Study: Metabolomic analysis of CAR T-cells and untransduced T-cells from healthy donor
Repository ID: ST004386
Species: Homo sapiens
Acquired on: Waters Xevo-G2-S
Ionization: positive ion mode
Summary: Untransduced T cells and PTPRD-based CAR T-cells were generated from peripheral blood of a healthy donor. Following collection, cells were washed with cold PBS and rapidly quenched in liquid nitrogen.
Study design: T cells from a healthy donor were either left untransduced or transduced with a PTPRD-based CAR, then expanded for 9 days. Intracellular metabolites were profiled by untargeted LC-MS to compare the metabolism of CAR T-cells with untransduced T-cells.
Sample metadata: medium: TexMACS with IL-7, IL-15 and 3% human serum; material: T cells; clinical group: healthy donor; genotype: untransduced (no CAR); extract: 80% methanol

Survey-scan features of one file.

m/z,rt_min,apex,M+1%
539.348,7.83,1.7e5,26
534.393,7.83,5.9e4,-
185.130,7.85,8.7e4,9
435.257,7.85,6.6e4,23
637.358,7.87,3.3e4,34
599.358,7.88,8.3e4,33
518.362,7.88,5.9e4,-
581.363,7.88,5.0e4,29
403.227,7.88,2.8e4,-
523.316,7.90,2.3e5,25
715.432,7.90,3.6e4,-
340.237,7.92,2.1e5,34
359.212,7.92,2.0e5,-
679.470,7.92,1.8e5,37
421.256,7.92,1.6e5,39
370.207,7.92,1.5e5,34
717.428,7.92,1.5e5,34
393.210,7.92,1.2e5,31
819.525,7.92,8.8e4,38
408.239,7.92,8.5e4,21
430.223,7.92,6.4e4,21
348.750,7.92,6.3e4,33
525.331,7.92,6.2e4,-
569.361,7.92,5.2e4,27
548.296,7.92,3.8e4,28
724.531,7.92,3.4e4,37
410.264,7.92,3.4e4,40
418.777,7.92,3.3e4,44
526.324,7.92,2.7e4,-
309.152,7.95,1.2e5,18
243.108,7.95,6.4e4,-
509.333,7.95,5.7e4,24
426.249,7.95,5.6e4,43
829.510,7.95,4.2e4,40
160.055,7.95,3.1e4,-
385.215,7.97,2.8e4,-
465.303,7.99,3.5e4,25
411.212,7.99,2.8e4,-
501.302,8.00,6.2e4,53
401.755,8.02,1.5e5,36
393.242,8.02,1.4e5,33
780.524,8.02,9.3e4,42
382.250,8.02,9.2e4,12
401.226,8.02,6.4e4,-
412.220,8.02,6.4e4,35
435.224,8.02,4.9e4,36
801.455,8.02,4.2e4,40
715.432,8.02,3.6e4,42
369.211,8.02,3.2e4,-
390.764,8.02,2.9e4,-
592.404,8.04,8.5e4,29
575.375,8.04,3.6e4,-
613.336,8.04,2.9e4,-
381.143,8.06,7.9e4,20
403.126,8.06,5.9e4,22
250.161,8.06,5.3e4,-
741.451,8.07,5.3e4,37
382.221,8.07,3.3e4,-
627.407,8.09,4.4e4,30
227.077,8.09,3.1e4,-
268.108,8.09,2.9e4,-
233.093,8.09,2.8e4,-
443.272,8.12,2.0e5,45
583.379,8.12,1.3e5,27
863.554,8.12,8.2e4,40
440.791,8.12,6.1e4,-
578.423,8.12,4.3e4,-
432.280,8.12,3.7e4,-
421.286,8.12,3.3e4,-
740.527,8.14,2.2e5,38
362.250,8.14,1.7e5,39
381.226,8.14,1.4e5,-
392.222,8.14,1.2e5,-
415.223,8.14,8.5e4,-
723.498,8.14,7.2e4,-
643.387,8.14,6.2e4,34
370.766,8.14,5.7e4,-
613.390,8.14,3.6e4,-
681.388,8.14,3.5e4,-
830.573,8.14,3.2e4,-
766.759,8.14,3.2e4,-
714.700,8.16,1.6e5,-
779.946,8.16,1.1e5,-
761.458,8.16,8.2e4,37
714.532,8.16,8.0e4,205
360.225,8.16,7.0e4,22
659.724,8.16,5.3e4,-
329.184,8.16,4.2e4,-
448.264,8.16,4.1e4,-
714.450,8.16,3.5e4,-
830.656,8.16,3.5e4,-
625.391,8.16,3.3e4,-
766.837,8.16,3.1e4,-
873.540,8.16,3.0e4,-
1245.477,8.16,2.9e4,-
779.672,8.18,2.2e5,-
779.581,8.18,2.0e5,-
857.438,8.18,2.0e5,-
857.537,8.18,2.0e5,-
1071.669,8.18,1.9e5,-
